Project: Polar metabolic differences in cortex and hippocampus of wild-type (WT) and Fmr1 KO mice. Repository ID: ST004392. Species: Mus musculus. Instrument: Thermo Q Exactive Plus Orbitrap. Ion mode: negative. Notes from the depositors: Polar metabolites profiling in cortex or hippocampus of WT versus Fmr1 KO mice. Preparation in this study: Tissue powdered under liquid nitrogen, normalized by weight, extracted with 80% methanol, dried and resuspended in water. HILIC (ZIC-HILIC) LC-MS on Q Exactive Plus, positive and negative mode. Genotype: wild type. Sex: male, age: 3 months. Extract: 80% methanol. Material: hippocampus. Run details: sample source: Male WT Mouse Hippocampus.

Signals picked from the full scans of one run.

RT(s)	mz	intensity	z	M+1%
758	319.064	2.4e5	-	-
758	462.004	4.3e4	1	16
759	128.034	3.2e5	-	-
759	88.039	2.8e5	-	-
759	131.035	7.4e4	-	-
759	172.061	5.4e4	-	-
759	114.018	3.3e4	-	-
761	107.035	3.1e5	-	-
761	209.009	8.9e4	-	-
761	203.088	8.9e4	-	-
761	154.061	8.0e4	-	-
761	185.077	4.4e4	-	-
761	164.046	4.0e4	-	-
761	138.066	3.4e4	-	-
761	265.045	3.1e4	-	-
762	129.091	2.6e5	-	-
762	165.018	1.1e5	-	-
762	110.999	4.1e4	-	-
763	128.034	2.3e5	-	-
763	199.097	3.0e4	-	-
765	115.075	3.3e5	-	-
765	313.186	2.0e5	1	17
765	99.019	3.8e4	-	-
765	216.089	2.9e4	-	-
766	166.053	3.0e5	-	-
766	129.091	2.7e5	-	-
766	91.029	1.2e5	-	-
766	94.992	1.0e5	-	-
766	131.035	9.4e4	-	-
766	198.078	4.5e4	-	-
766	113.060	3.5e4	-	-
766	149.060	2.9e4	-	-
766	135.055	2.9e4	-	-
768	411.090	3.8e4	-	-
771	143.107	3.2e5	-	-
772	198.923	3.6e4	-	-
774	153.066	3.8e4	-	-
775	131.035	1.4e5	-	-
775	96.976	7.3e4	-	-
775	133.040	4.3e4	-	-
